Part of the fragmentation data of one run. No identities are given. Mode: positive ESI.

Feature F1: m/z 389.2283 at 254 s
105.0751 -> 23; 117.0750 -> 23; 119.0913 -> 29; 121.1054 -> 27; 145.1044 -> 22; 147.1229 -> 31; 159.1218 -> 30; 171.1225 -> 34; 174.0447 -> 25; 317.1964 -> 999; 318.1990 -> 119; 319.2037 -> 29; 344.1197 -> 28; 371.2613 -> 28

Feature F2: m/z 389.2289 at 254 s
95.0898 -> 28; 121.1052 -> 36; 123.0859 -> 31; 130.0685 -> 42; 133.1049 -> 42; 135.1199 -> 36; 145.1046 -> 38; 147.1212 -> 65; 159.1207 -> 63; 285.1179 -> 33; 317.1954 -> 999; 318.1993 -> 176; 319.2011 -> 29; 331.2145 -> 80

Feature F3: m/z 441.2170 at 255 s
117.0369 -> 52; 124.0437 -> 44; 137.0661 -> 29; 145.0325 -> 263; 145.1040 -> 18; 146.0358 -> 43; 149.0628 -> 32; 177.0585 -> 999; 178.0629 -> 108; 191.0757 -> 27; 248.1308 -> 24; 265.1593 -> 81; 279.1403 -> 18; 438.3058 -> 23

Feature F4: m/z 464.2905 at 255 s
85.0694 -> 99; 86.1009 -> 233; 110.0763 -> 490; 120.0847 -> 177; 142.1258 -> 103; 150.0623 -> 108; 156.0808 -> 822; 180.1066 -> 178; 187.1480 -> 999; 188.1506 -> 153; 215.1420 -> 175; 244.1711 -> 102; 420.2863 -> 109; 462.2809 -> 113

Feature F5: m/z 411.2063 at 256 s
117.0375 -> 45; 119.0520 -> 36; 133.1069 -> 22; 145.0329 -> 362; 146.0366 -> 33; 147.0480 -> 491; 147.0837 -> 19; 148.0515 -> 37; 149.0626 -> 59; 177.0583 -> 999; 178.0623 -> 131; 218.1212 -> 37; 235.1482 -> 84; 265.1590 -> 72

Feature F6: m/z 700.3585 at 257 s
180.1046 -> 117; 271.1469 -> 75; 301.1570 -> 102; 303.1727 -> 77; 408.1609 -> 137; 450.1713 -> 999; 451.1776 -> 944; 452.1796 -> 228; 573.2390 -> 193; 574.2474 -> 191; 575.2545 -> 532; 576.2599 -> 510; 577.2612 -> 162; 698.3239 -> 715

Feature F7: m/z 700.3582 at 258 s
180.1053 -> 83; 301.1574 -> 136; 303.1735 -> 92; 408.1618 -> 72; 450.1714 -> 952; 451.1776 -> 999; 452.1806 -> 287; 453.1789 -> 77; 573.2414 -> 180; 574.2456 -> 120; 575.2549 -> 579; 576.2592 -> 468; 577.2668 -> 241; 698.3228 -> 534

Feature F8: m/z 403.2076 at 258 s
81.0757 -> 37; 109.1051 -> 39; 117.0760 -> 33; 121.1031 -> 36; 132.1062 -> 33; 135.0849 -> 44; 180.1087 -> 34; 186.0827 -> 32; 187.1503 -> 41; 273.1348 -> 48; 273.1694 -> 100; 331.1759 -> 999; 332.1789 -> 121; 345.1912 -> 135

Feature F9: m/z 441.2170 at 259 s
117.0376 -> 40; 145.0323 -> 324; 146.0361 -> 38; 149.0645 -> 36; 177.0584 -> 999; 178.0616 -> 103; 248.1318 -> 23; 265.1581 -> 88; 266.1628 -> 13

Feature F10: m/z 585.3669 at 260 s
70.0711 -> 162; 157.1014 -> 999; 169.1373 -> 430; 175.1225 -> 280; 185.0961 -> 826; 215.1072 -> 208; 271.1805 -> 224; 284.1644 -> 204; 312.1584 -> 590; 343.1681 -> 251; 399.1890 -> 552; 498.2553 -> 192; 559.3576 -> 569; 560.3594 -> 175

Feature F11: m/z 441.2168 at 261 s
117.0380 -> 47; 131.0749 -> 27; 145.0324 -> 324; 146.0374 -> 36; 149.0642 -> 44; 177.0587 -> 999; 178.0621 -> 121; 248.1318 -> 24; 251.1817 -> 28; 265.1582 -> 105; 266.1615 -> 18; 269.1921 -> 38; 297.1879 -> 13; 315.2025 -> 14

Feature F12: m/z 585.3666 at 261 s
70.0711 -> 52; 157.1014 -> 159; 169.1368 -> 71; 175.1217 -> 53; 185.0957 -> 130; 197.1322 -> 33; 271.1843 -> 40; 312.1575 -> 60; 343.1681 -> 999; 344.1761 -> 79; 399.1901 -> 57; 411.2316 -> 33; 466.2392 -> 54; 559.3578 -> 75

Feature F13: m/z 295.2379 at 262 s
83.0905 -> 196; 110.0638 -> 211; 124.0794 -> 504; 136.0804 -> 383; 151.1155 -> 275; 164.0740 -> 404; 211.1259 -> 673; 212.1353 -> 177; 225.1389 -> 291; 269.1299 -> 198; 271.1458 -> 253; 283.1460 -> 181; 285.1637 -> 999; 286.1675 -> 178

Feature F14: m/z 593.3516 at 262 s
271.1472 -> 13; 285.1624 -> 13; 343.1680 -> 968; 344.1750 -> 999; 345.1783 -> 220; 346.1813 -> 24; 466.2353 -> 46; 467.2422 -> 47; 468.2512 -> 249; 469.2576 -> 208; 470.2619 -> 58; 591.3194 -> 146

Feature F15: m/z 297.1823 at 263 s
110.0651 -> 286; 124.0794 -> 557; 125.0874 -> 246; 126.0953 -> 300; 136.0804 -> 229; 164.0737 -> 191; 211.1278 -> 376; 212.1302 -> 255; 225.1420 -> 241; 270.1417 -> 280; 271.1446 -> 215; 283.1481 -> 261; 285.1629 -> 999; 286.1672 -> 191

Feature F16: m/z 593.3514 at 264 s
343.1680 -> 999; 344.1742 -> 633; 345.1808 -> 252; 346.1843 -> 37; 466.2357 -> 59; 467.2428 -> 55; 468.2506 -> 121; 469.2574 -> 100; 470.2665 -> 310; 471.2700 -> 69; 591.3193 -> 175

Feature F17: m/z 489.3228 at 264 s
86.1012 -> 317; 87.1037 -> 24; 116.0747 -> 255; 120.0847 -> 485; 121.0881 -> 54; 173.1368 -> 23; 229.1599 -> 204; 233.1678 -> 999; 234.1720 -> 187; 261.1624 -> 411; 262.1659 -> 79; 345.1458 -> 29; 374.2454 -> 29; 419.2301 -> 22

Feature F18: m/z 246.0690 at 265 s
145.0685 -> 61; 160.0800 -> 64; 166.0684 -> 69; 167.0763 -> 43; 173.0864 -> 54; 176.0576 -> 52; 182.0638 -> 153; 184.0814 -> 50; 194.0647 -> 56; 204.0515 -> 116; 212.0747 -> 215; 213.0816 -> 59; 228.0512 -> 999; 229.0560 -> 123

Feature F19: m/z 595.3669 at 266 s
126.0955 -> 24; 166.0900 -> 27; 343.1679 -> 502; 344.1747 -> 999; 345.1818 -> 567; 346.1853 -> 101; 462.2686 -> 18; 468.2511 -> 200; 469.2577 -> 181; 470.2665 -> 700; 471.2700 -> 214; 472.2732 -> 29; 592.3218 -> 41; 593.3343 -> 380

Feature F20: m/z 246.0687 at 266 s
160.0797 -> 52; 166.0676 -> 72; 167.0763 -> 67; 173.0863 -> 61; 176.0577 -> 37; 182.0632 -> 147; 184.0797 -> 50; 194.0635 -> 77; 201.0410 -> 44; 204.0521 -> 76; 212.0725 -> 108; 213.0811 -> 37; 228.0509 -> 999; 229.0518 -> 74

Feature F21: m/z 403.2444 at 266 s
147.1235 -> 10; 246.1134 -> 14; 273.1728 -> 21; 331.2119 -> 999; 332.2151 -> 174; 333.2167 -> 17

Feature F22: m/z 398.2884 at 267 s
72.0852 -> 50; 103.0794 -> 119; 104.0819 -> 37; 131.0746 -> 999; 144.0859 -> 39; 175.1412 -> 48; 189.1145 -> 58; 263.0842 -> 57; 273.1925 -> 39; 331.2038 -> 84; 344.2621 -> 72; 361.2898 -> 44; 365.3224 -> 45; 379.3006 -> 39

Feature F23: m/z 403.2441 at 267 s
273.1709 -> 16; 331.2119 -> 999; 332.2155 -> 165; 333.2169 -> 27

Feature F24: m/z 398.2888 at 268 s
59.0551 -> 30; 103.0802 -> 169; 117.0948 -> 42; 119.0903 -> 27; 125.0980 -> 25; 131.0746 -> 999; 132.0780 -> 57; 133.1077 -> 29; 175.1378 -> 25; 189.1154 -> 55; 263.0889 -> 27; 331.2121 -> 157; 361.2856 -> 32; 396.2589 -> 28

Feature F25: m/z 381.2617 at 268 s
93.0765 -> 93; 95.0908 -> 55; 103.0798 -> 225; 119.0894 -> 71; 131.0745 -> 999; 132.0791 -> 66; 133.0676 -> 60; 145.1053 -> 75; 157.1043 -> 60; 159.1202 -> 65; 177.0580 -> 173; 185.1391 -> 61; 213.1313 -> 104; 231.1403 -> 110

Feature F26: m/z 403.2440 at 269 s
273.1704 -> 21; 331.0824 -> 16; 331.2116 -> 999; 332.2151 -> 155; 333.2175 -> 22

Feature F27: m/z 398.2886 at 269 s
59.0559 -> 19; 72.0861 -> 23; 85.0684 -> 17; 99.0842 -> 23; 103.0798 -> 223; 104.0822 -> 25; 117.0954 -> 49; 131.0741 -> 999; 132.0783 -> 70; 133.1062 -> 16; 189.1141 -> 37; 331.2106 -> 195; 381.2545 -> 18; 396.2443 -> 29

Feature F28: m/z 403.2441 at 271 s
273.1716 -> 18; 331.0860 -> 21; 331.2122 -> 999; 332.2154 -> 174; 333.2187 -> 21

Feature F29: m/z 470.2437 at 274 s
123.0478 -> 15; 166.0551 -> 16; 180.1052 -> 21; 303.0519 -> 110; 304.0603 -> 20; 317.1541 -> 21; 327.1386 -> 15; 345.1472 -> 999; 346.1510 -> 228; 347.1553 -> 29; 468.3076 -> 22

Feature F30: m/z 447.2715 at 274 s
124.0801 -> 228; 125.0822 -> 30; 133.1060 -> 34; 134.0327 -> 51; 136.0639 -> 38; 137.0646 -> 41; 140.1103 -> 211; 145.1044 -> 43; 213.1683 -> 29; 253.1947 -> 127; 287.1636 -> 32; 375.2377 -> 999; 376.2411 -> 186; 377.2435 -> 34

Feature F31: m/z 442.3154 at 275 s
84.0850 -> 99; 103.0805 -> 154; 124.0812 -> 191; 131.0746 -> 999; 133.1054 -> 92; 137.0640 -> 196; 140.1107 -> 140; 177.0575 -> 120; 187.1145 -> 101; 228.0537 -> 93; 250.1483 -> 140; 295.0725 -> 89; 323.0951 -> 97; 375.2405 -> 208

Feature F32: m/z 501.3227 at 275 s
98.1002 -> 293; 116.0746 -> 245; 132.0851 -> 155; 134.1000 -> 166; 217.1734 -> 507; 218.1772 -> 72; 229.1574 -> 95; 245.1676 -> 999; 246.1725 -> 136; 273.1629 -> 509; 274.1650 -> 131; 345.1454 -> 104; 353.2541 -> 74; 371.2597 -> 63

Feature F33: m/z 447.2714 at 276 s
119.0901 -> 45; 124.0800 -> 166; 134.0300 -> 46; 140.1112 -> 90; 145.1035 -> 41; 147.1213 -> 47; 156.0805 -> 41; 159.1192 -> 51; 253.1974 -> 76; 271.2101 -> 72; 371.1606 -> 36; 375.2374 -> 999; 376.2417 -> 194; 377.2438 -> 40

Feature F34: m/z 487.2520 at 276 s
131.0742 -> 359; 145.1046 -> 240; 197.1360 -> 240; 199.1517 -> 235; 209.1343 -> 205; 213.1672 -> 271; 227.1455 -> 229; 243.1432 -> 607; 307.2460 -> 521; 335.2390 -> 428; 353.2498 -> 999; 354.2506 -> 394; 371.2642 -> 309; 419.2622 -> 303

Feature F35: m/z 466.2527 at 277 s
86.1016 -> 154; 124.1163 -> 155; 126.0262 -> 176; 160.0819 -> 177; 169.1370 -> 240; 181.1378 -> 390; 209.1337 -> 169; 225.1632 -> 999; 226.1653 -> 158; 273.1651 -> 187; 279.1721 -> 184; 303.0536 -> 177; 345.1483 -> 188; 464.2872 -> 156

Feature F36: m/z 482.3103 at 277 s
110.0755 -> 516; 126.0257 -> 384; 131.0735 -> 123; 147.1200 -> 134; 149.1366 -> 117; 156.0810 -> 999; 161.1370 -> 190; 201.1672 -> 276; 208.0684 -> 209; 215.1827 -> 233; 339.2719 -> 277; 359.1617 -> 276; 464.2856 -> 436; 465.2869 -> 143

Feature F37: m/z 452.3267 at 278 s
107.0900 -> 123; 110.0749 -> 976; 112.0916 -> 123; 145.1046 -> 165; 147.1225 -> 150; 156.0805 -> 999; 213.1653 -> 135; 253.1972 -> 186; 271.2088 -> 200; 283.2061 -> 281; 292.1934 -> 148; 397.3123 -> 237; 406.3090 -> 706; 407.3042 -> 233

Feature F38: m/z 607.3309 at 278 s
124.0791 -> 66; 164.0732 -> 20; 180.1055 -> 999; 181.1086 -> 96; 182.0854 -> 59; 257.1675 -> 21; 303.1728 -> 527; 304.1750 -> 104; 313.1809 -> 20; 315.1317 -> 22; 317.1487 -> 24; 357.1840 -> 47; 358.1866 -> 24; 482.2296 -> 34

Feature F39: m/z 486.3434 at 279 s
103.0798 -> 225; 110.0759 -> 110; 121.1068 -> 121; 131.0747 -> 999; 147.1200 -> 145; 156.0799 -> 131; 331.1675 -> 288; 332.1713 -> 99; 351.2359 -> 98; 359.1619 -> 978; 360.1649 -> 239; 369.2457 -> 148; 419.2636 -> 320; 465.2872 -> 109

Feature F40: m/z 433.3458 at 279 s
107.0899 -> 77; 109.1055 -> 81; 121.1054 -> 72; 147.1204 -> 81; 159.1209 -> 71; 160.0467 -> 67; 228.0515 -> 955; 229.0581 -> 999; 230.0601 -> 147; 240.1096 -> 141; 308.1565 -> 96; 395.2987 -> 71; 397.3130 -> 79; 413.3018 -> 95

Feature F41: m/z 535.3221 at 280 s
85.0335 -> 110; 121.1053 -> 88; 126.0261 -> 462; 133.1060 -> 77; 137.0995 -> 87; 144.1067 -> 130; 147.1205 -> 72; 249.1881 -> 385; 374.2035 -> 92; 409.3083 -> 132; 410.2924 -> 999; 411.2959 -> 252; 462.2683 -> 148; 463.2845 -> 107

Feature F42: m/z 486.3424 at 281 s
121.1053 -> 81; 131.0735 -> 201; 166.0933 -> 84; 180.1052 -> 151; 194.0835 -> 77; 271.1466 -> 73; 331.1692 -> 262; 332.1699 -> 116; 335.2383 -> 78; 353.2482 -> 219; 359.1624 -> 999; 360.1654 -> 208; 371.2599 -> 452; 372.2637 -> 97

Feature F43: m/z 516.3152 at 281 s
126.0259 -> 486; 159.1206 -> 176; 208.0669 -> 174; 209.1338 -> 176; 227.1466 -> 266; 227.1825 -> 159; 310.1845 -> 220; 319.2477 -> 232; 331.0823 -> 235; 337.2558 -> 624; 338.2576 -> 179; 401.3057 -> 332; 462.2686 -> 999; 463.2738 -> 351

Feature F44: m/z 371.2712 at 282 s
145.1055 -> 429; 147.1220 -> 221; 157.1050 -> 248; 159.1206 -> 436; 185.1354 -> 200; 197.1359 -> 210; 211.1535 -> 204; 237.1677 -> 281; 245.1576 -> 218; 252.1914 -> 294; 255.1784 -> 243; 259.1716 -> 346; 335.2368 -> 264; 353.2498 -> 999

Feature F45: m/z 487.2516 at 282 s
145.1058 -> 30; 159.1208 -> 28; 245.1578 -> 37; 259.1731 -> 50; 331.1661 -> 30; 335.2397 -> 103; 336.2417 -> 34; 353.2498 -> 367; 354.2537 -> 108; 359.1631 -> 61; 360.1661 -> 27; 371.2607 -> 999; 372.2649 -> 305; 373.2679 -> 35

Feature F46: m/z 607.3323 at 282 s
124.0799 -> 58; 164.0743 -> 44; 180.1056 -> 999; 181.1092 -> 100; 182.0851 -> 83; 287.1418 -> 31; 303.1729 -> 494; 304.1758 -> 83; 315.1371 -> 29; 357.1833 -> 160; 358.1898 -> 138; 359.1933 -> 40; 482.2322 -> 110; 483.2330 -> 50

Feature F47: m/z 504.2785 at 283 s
86.1009 -> 27; 180.1076 -> 33; 295.2085 -> 43; 335.2401 -> 131; 336.2436 -> 50; 353.2507 -> 412; 354.2533 -> 114; 371.2607 -> 999; 372.2645 -> 317; 373.2661 -> 48; 389.2658 -> 32; 411.2522 -> 99; 424.3072 -> 62; 433.2410 -> 65

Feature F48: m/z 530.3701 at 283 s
103.0799 -> 98; 117.0924 -> 94; 121.1055 -> 51; 131.0742 -> 999; 132.0789 -> 66; 133.0914 -> 60; 142.9439 -> 111; 151.0983 -> 56; 156.0820 -> 55; 180.1057 -> 74; 189.1175 -> 107; 368.2203 -> 54; 451.3233 -> 76; 463.2931 -> 144

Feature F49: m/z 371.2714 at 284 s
107.0897 -> 304; 131.0901 -> 356; 133.1061 -> 240; 145.1051 -> 343; 147.1201 -> 383; 157.1054 -> 342; 159.1217 -> 600; 173.1348 -> 321; 199.1522 -> 354; 211.1521 -> 319; 259.1727 -> 313; 335.2414 -> 254; 353.2516 -> 999; 355.2668 -> 267

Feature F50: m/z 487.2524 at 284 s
152.0751 -> 49; 154.0908 -> 48; 157.1070 -> 50; 159.1215 -> 46; 180.1064 -> 86; 182.0848 -> 88; 194.0836 -> 44; 259.1735 -> 54; 295.1693 -> 87; 335.2408 -> 80; 353.2509 -> 362; 354.2533 -> 78; 371.2614 -> 999; 372.2642 -> 298

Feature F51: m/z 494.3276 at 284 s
149.1010 -> 190; 174.0946 -> 173; 180.1045 -> 220; 186.1529 -> 172; 245.1567 -> 643; 246.1598 -> 210; 258.1881 -> 649; 287.1670 -> 999; 288.1697 -> 260; 304.1928 -> 287; 312.1993 -> 499; 313.1854 -> 291; 330.2071 -> 266; 412.2879 -> 212

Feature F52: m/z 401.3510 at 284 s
72.0872 -> 121; 107.0890 -> 122; 228.0513 -> 141; 242.1784 -> 188; 259.2076 -> 108; 267.2350 -> 176; 331.2072 -> 102; 348.2925 -> 373; 349.2940 -> 134; 365.3194 -> 215; 366.3034 -> 999; 367.3027 -> 204; 383.3304 -> 666; 384.3155 -> 303

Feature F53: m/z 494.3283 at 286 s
109.1057 -> 154; 136.0793 -> 205; 180.1058 -> 378; 204.0699 -> 772; 245.1561 -> 246; 258.1887 -> 247; 277.2218 -> 163; 287.1679 -> 239; 304.1947 -> 153; 312.1989 -> 999; 313.1853 -> 331; 330.2096 -> 587; 331.0822 -> 507; 376.2169 -> 251

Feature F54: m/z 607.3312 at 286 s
124.0799 -> 51; 164.0743 -> 37; 180.1058 -> 999; 181.1083 -> 83; 182.0848 -> 96; 287.1415 -> 41; 303.1737 -> 454; 304.1770 -> 65; 317.1525 -> 16; 361.1808 -> 15; 482.2299 -> 68; 483.2329 -> 21; 484.2456 -> 100; 485.2524 -> 26

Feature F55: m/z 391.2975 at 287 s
133.1058 -> 172; 135.1210 -> 151; 145.1057 -> 173; 147.1201 -> 227; 159.1207 -> 188; 161.1356 -> 152; 185.1355 -> 137; 193.1264 -> 214; 199.1516 -> 167; 213.1668 -> 136; 309.2613 -> 245; 337.2542 -> 215; 355.2651 -> 999; 356.2686 -> 195

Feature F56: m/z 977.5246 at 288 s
337.2549 -> 13; 355.2656 -> 490; 356.2688 -> 119; 357.2721 -> 15; 373.2762 -> 999; 374.2794 -> 271; 375.2829 -> 33; 391.2866 -> 37; 781.5609 -> 69; 782.5671 -> 38

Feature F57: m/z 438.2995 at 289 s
85.0327 -> 498; 103.0788 -> 65; 123.0485 -> 999; 124.0530 -> 91; 131.0734 -> 464; 137.0633 -> 86; 144.1056 -> 177; 163.0779 -> 105; 249.1868 -> 198; 250.1936 -> 60; 277.1833 -> 932; 278.1861 -> 161; 379.2154 -> 225; 380.2165 -> 53

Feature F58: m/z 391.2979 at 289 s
107.0902 -> 166; 133.1057 -> 232; 135.1215 -> 184; 145.1048 -> 240; 147.1213 -> 548; 159.1211 -> 361; 161.1371 -> 400; 173.1369 -> 196; 193.1261 -> 190; 199.1522 -> 199; 213.1680 -> 183; 309.2603 -> 190; 337.2557 -> 203; 355.2657 -> 999

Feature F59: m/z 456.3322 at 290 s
59.0572 -> 25; 103.0802 -> 220; 110.0751 -> 39; 117.0959 -> 76; 131.0743 -> 999; 132.0773 -> 69; 156.0810 -> 39; 175.1360 -> 26; 180.1059 -> 27; 189.1158 -> 54; 351.1861 -> 21; 389.2532 -> 353; 408.3238 -> 25; 454.3306 -> 79

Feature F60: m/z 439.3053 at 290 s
85.0339 -> 229; 103.0798 -> 244; 117.0951 -> 61; 123.0474 -> 230; 131.0744 -> 999; 132.0802 -> 69; 133.1045 -> 55; 137.0627 -> 60; 144.1051 -> 73; 231.1154 -> 53; 249.1879 -> 77; 277.1818 -> 265; 278.1879 -> 55; 437.2542 -> 90

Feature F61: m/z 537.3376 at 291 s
85.0335 -> 186; 126.0257 -> 363; 132.1052 -> 164; 135.1218 -> 147; 137.0632 -> 182; 144.1065 -> 161; 145.1026 -> 158; 162.0612 -> 196; 283.1681 -> 303; 287.2216 -> 236; 355.2623 -> 266; 382.3168 -> 181; 412.3066 -> 999; 413.3115 -> 451

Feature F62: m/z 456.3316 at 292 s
59.0562 -> 29; 103.0799 -> 210; 104.0835 -> 18; 117.0960 -> 51; 131.0743 -> 999; 132.0781 -> 78; 175.1371 -> 34; 180.1044 -> 15; 189.1161 -> 50; 309.0890 -> 16; 351.1857 -> 22; 369.1973 -> 28; 389.2529 -> 453; 454.3269 -> 26

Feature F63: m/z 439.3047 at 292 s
103.0789 -> 189; 117.0945 -> 58; 123.0481 -> 99; 131.0744 -> 999; 132.0779 -> 96; 137.0636 -> 668; 138.0680 -> 90; 157.1049 -> 60; 177.0576 -> 104; 250.1474 -> 91; 277.1821 -> 114; 308.0712 -> 268; 351.0889 -> 338; 422.1601 -> 74

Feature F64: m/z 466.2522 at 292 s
86.1012 -> 211; 112.0801 -> 151; 124.1157 -> 143; 160.0828 -> 127; 169.1376 -> 218; 172.1194 -> 86; 181.1374 -> 500; 209.1319 -> 86; 225.1631 -> 999; 226.1655 -> 159; 253.1578 -> 162; 273.1660 -> 172; 279.1731 -> 188; 463.2798 -> 99

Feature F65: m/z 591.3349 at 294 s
299.1419 -> 236; 300.1449 -> 40; 343.1675 -> 78; 346.1953 -> 39; 348.2091 -> 83; 392.1991 -> 52; 406.2137 -> 79; 421.2379 -> 70; 464.2198 -> 391; 465.2264 -> 328; 466.2351 -> 999; 467.2388 -> 289; 468.2440 -> 56; 589.3048 -> 147

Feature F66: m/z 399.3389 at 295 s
109.1057 -> 159; 119.0890 -> 207; 133.1048 -> 173; 135.1207 -> 150; 145.1052 -> 350; 157.1046 -> 144; 159.1200 -> 289; 171.1208 -> 149; 199.1521 -> 264; 213.1670 -> 240; 227.1812 -> 224; 255.2134 -> 160; 381.3163 -> 999; 382.3219 -> 318

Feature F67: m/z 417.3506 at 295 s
107.0900 -> 203; 145.1049 -> 422; 147.1214 -> 286; 159.1199 -> 295; 171.1213 -> 197; 173.1364 -> 274; 199.1526 -> 212; 213.1676 -> 278; 253.1994 -> 219; 255.2134 -> 281; 302.1447 -> 359; 381.3167 -> 999; 382.3202 -> 206; 399.3271 -> 453

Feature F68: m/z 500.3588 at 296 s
103.0798 -> 188; 109.1055 -> 189; 126.0263 -> 123; 127.1131 -> 115; 131.0742 -> 999; 211.1495 -> 119; 253.1995 -> 174; 255.2128 -> 166; 331.0847 -> 112; 363.3062 -> 192; 381.3136 -> 180; 385.2785 -> 256; 399.3249 -> 120; 433.2798 -> 413

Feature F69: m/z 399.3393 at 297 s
107.0908 -> 207; 109.1056 -> 215; 119.0895 -> 178; 133.1052 -> 168; 145.1045 -> 416; 147.1202 -> 240; 159.1208 -> 301; 171.1191 -> 219; 199.1512 -> 219; 213.1670 -> 441; 227.1836 -> 252; 255.2146 -> 207; 381.3177 -> 999; 382.3220 -> 278

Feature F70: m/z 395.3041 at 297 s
147.0840 -> 465; 151.0791 -> 357; 161.1005 -> 352; 163.0784 -> 545; 171.1204 -> 265; 175.0787 -> 387; 175.1149 -> 365; 245.1931 -> 625; 255.1772 -> 355; 273.1877 -> 455; 330.2456 -> 863; 359.2721 -> 894; 360.2587 -> 427; 377.2835 -> 999

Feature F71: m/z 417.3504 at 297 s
107.0898 -> 156; 133.1049 -> 163; 145.1051 -> 198; 147.1207 -> 204; 159.1203 -> 232; 185.1365 -> 153; 199.1512 -> 264; 213.1657 -> 274; 215.1824 -> 177; 241.1983 -> 145; 255.2139 -> 145; 381.3171 -> 999; 382.3214 -> 269; 399.3279 -> 317

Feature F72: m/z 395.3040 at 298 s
147.0847 -> 607; 151.0792 -> 487; 161.1005 -> 378; 163.0793 -> 575; 175.0793 -> 416; 175.1154 -> 354; 227.1832 -> 309; 245.1929 -> 729; 255.1776 -> 351; 273.1882 -> 548; 330.2457 -> 999; 359.2712 -> 857; 360.2587 -> 509; 377.2816 -> 983

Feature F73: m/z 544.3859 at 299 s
103.0799 -> 134; 131.0744 -> 499; 132.1051 -> 92; 187.1481 -> 65; 233.1543 -> 81; 355.2643 -> 60; 365.2885 -> 62; 383.2980 -> 133; 411.2942 -> 152; 429.3024 -> 999; 430.3054 -> 180; 431.3057 -> 63; 451.3014 -> 60; 477.3073 -> 96

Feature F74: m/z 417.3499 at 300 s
93.0724 -> 106; 121.1044 -> 108; 132.0159 -> 500; 133.1040 -> 113; 145.1062 -> 179; 147.1240 -> 107; 184.1217 -> 104; 187.0826 -> 276; 199.1518 -> 105; 230.1237 -> 999; 231.1288 -> 206; 302.1432 -> 297; 381.3195 -> 115; 415.3203 -> 99

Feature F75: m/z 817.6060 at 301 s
159.1208 -> 48; 161.1361 -> 24; 313.2188 -> 26; 319.2445 -> 21; 337.2549 -> 101; 338.2580 -> 28; 343.2655 -> 23; 355.2653 -> 999; 356.2686 -> 270; 357.2721 -> 33; 373.2759 -> 617; 374.2792 -> 177; 375.2822 -> 23; 391.2860 -> 34

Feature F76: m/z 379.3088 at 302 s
147.0843 -> 387; 151.0787 -> 257; 161.0995 -> 200; 163.0790 -> 336; 175.0788 -> 293; 175.1153 -> 215; 203.1099 -> 157; 245.1931 -> 394; 255.1778 -> 199; 273.1885 -> 424; 344.2609 -> 999; 345.2645 -> 182; 361.2873 -> 994; 362.2892 -> 170

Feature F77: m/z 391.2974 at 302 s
121.1050 -> 139; 133.1053 -> 192; 135.1204 -> 223; 145.1049 -> 159; 147.1207 -> 323; 149.1358 -> 143; 159.1208 -> 490; 161.1363 -> 297; 173.1363 -> 215; 199.1520 -> 158; 213.1672 -> 153; 337.2548 -> 286; 355.2657 -> 999; 356.2694 -> 211

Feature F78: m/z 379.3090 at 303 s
147.0845 -> 429; 151.0795 -> 284; 161.1001 -> 222; 163.0793 -> 381; 175.0791 -> 365; 175.1153 -> 239; 203.1102 -> 176; 245.1933 -> 398; 255.1776 -> 202; 273.1877 -> 403; 344.2609 -> 999; 345.2648 -> 180; 361.2873 -> 980; 362.2898 -> 182

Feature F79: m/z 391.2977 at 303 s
121.1051 -> 190; 133.1047 -> 262; 135.1210 -> 223; 145.1055 -> 226; 147.1210 -> 388; 159.1207 -> 999; 161.1361 -> 340; 173.1365 -> 234; 199.1512 -> 215; 205.1258 -> 240; 213.1669 -> 183; 337.2558 -> 417; 355.2655 -> 940; 356.2688 -> 205

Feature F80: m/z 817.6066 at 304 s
159.1208 -> 52; 161.1364 -> 33; 313.2192 -> 23; 319.2444 -> 25; 337.2548 -> 117; 338.2588 -> 32; 343.2663 -> 25; 355.2655 -> 999; 356.2688 -> 274; 357.2719 -> 31; 373.2760 -> 635; 374.2797 -> 173; 375.2823 -> 26; 391.2870 -> 45

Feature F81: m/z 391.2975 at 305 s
131.0895 -> 201; 133.1051 -> 204; 135.1201 -> 240; 145.1051 -> 247; 147.1205 -> 347; 159.1208 -> 915; 161.1364 -> 369; 173.1366 -> 205; 199.1518 -> 173; 205.1259 -> 212; 213.1673 -> 193; 337.2548 -> 303; 355.2659 -> 999; 356.2689 -> 227

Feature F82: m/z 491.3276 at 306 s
84.0862 -> 236; 128.0749 -> 241; 128.1111 -> 173; 130.0899 -> 334; 183.1896 -> 255; 255.1734 -> 832; 256.1766 -> 156; 327.1988 -> 378; 360.2184 -> 175; 404.2311 -> 206; 405.2385 -> 269; 428.2833 -> 167; 473.3030 -> 999; 474.3062 -> 306

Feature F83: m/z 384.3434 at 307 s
72.0866 -> 136; 81.0748 -> 69; 95.0904 -> 109; 107.0893 -> 61; 109.1051 -> 45; 119.0871 -> 44; 121.1041 -> 56; 133.1041 -> 56; 147.1218 -> 46; 330.2852 -> 50; 348.2923 -> 999; 349.2950 -> 308; 365.3187 -> 489; 366.3213 -> 199

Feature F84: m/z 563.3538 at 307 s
85.0328 -> 165; 121.1060 -> 149; 126.0259 -> 497; 135.1206 -> 95; 144.1059 -> 163; 147.1201 -> 85; 277.2188 -> 354; 361.2435 -> 89; 402.2336 -> 78; 437.3400 -> 173; 438.3240 -> 999; 439.3280 -> 311; 561.2861 -> 79; 561.3356 -> 154

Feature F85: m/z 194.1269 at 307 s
91.0610 -> 51; 92.0543 -> 476; 106.0685 -> 99; 107.0519 -> 109; 107.0890 -> 76; 115.0600 -> 50; 117.0731 -> 97; 118.0690 -> 64; 119.0767 -> 66; 132.0845 -> 90; 134.1006 -> 206; 135.0481 -> 233; 152.1104 -> 999; 180.1088 -> 49

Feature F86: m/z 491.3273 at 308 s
84.0855 -> 269; 128.0750 -> 394; 128.1108 -> 261; 130.0900 -> 395; 183.1889 -> 322; 210.1532 -> 201; 255.1715 -> 988; 256.1782 -> 189; 327.1985 -> 368; 360.2188 -> 171; 404.2310 -> 216; 405.2390 -> 318; 473.3020 -> 999; 474.3055 -> 354

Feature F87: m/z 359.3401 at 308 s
72.0849 -> 87; 81.0742 -> 46; 95.0887 -> 75; 109.1059 -> 80; 119.0895 -> 55; 135.1207 -> 70; 147.1219 -> 53; 161.1001 -> 59; 306.2824 -> 63; 324.2928 -> 999; 325.2951 -> 168; 341.3178 -> 401; 342.3210 -> 78; 344.2607 -> 66

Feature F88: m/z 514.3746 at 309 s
103.0797 -> 112; 117.0943 -> 100; 123.1239 -> 27; 131.0740 -> 999; 132.0794 -> 79; 149.1013 -> 38; 175.1354 -> 60; 188.0729 -> 71; 189.1154 -> 96; 191.1072 -> 28; 310.1778 -> 86; 447.2923 -> 267; 464.2853 -> 45; 512.2743 -> 36

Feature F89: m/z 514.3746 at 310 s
85.0693 -> 21; 103.0786 -> 148; 104.0837 -> 21; 117.0952 -> 83; 131.0741 -> 999; 132.0774 -> 67; 149.0996 -> 29; 175.1358 -> 41; 188.0740 -> 21; 189.1159 -> 52; 310.1855 -> 37; 382.2060 -> 19; 447.2935 -> 287; 512.2753 -> 29

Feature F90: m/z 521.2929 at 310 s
169.1366 -> 30; 171.0948 -> 28; 197.1117 -> 43; 197.1318 -> 47; 199.0898 -> 31; 200.1463 -> 39; 215.1209 -> 85; 227.1578 -> 50; 279.1741 -> 23; 328.2048 -> 65; 356.1989 -> 22; 447.2936 -> 570; 448.2969 -> 130; 519.3145 -> 999

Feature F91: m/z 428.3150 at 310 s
85.0328 -> 836; 119.0898 -> 304; 121.1054 -> 710; 133.1064 -> 352; 135.1212 -> 435; 144.1054 -> 344; 145.1049 -> 387; 147.1215 -> 505; 159.1208 -> 474; 161.1349 -> 309; 175.1517 -> 293; 213.1679 -> 459; 249.1863 -> 999; 355.2655 -> 775

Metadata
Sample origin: Mus musculus
Mass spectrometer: impact
Sample: method: LC-MS C18 positive ESI, maXis Impact; treatment: Trypanosoma cruzi infection (CL+Luc); latitude and longitude as deposited: 32.84 N, 117.26 W; health: Chagas disease (infected); material: feces; time: day 35 post-infection; extract: 50% methanol; infection phase: post
Tags: Chagas, fecal, Trypanosoma cruzi
Accession: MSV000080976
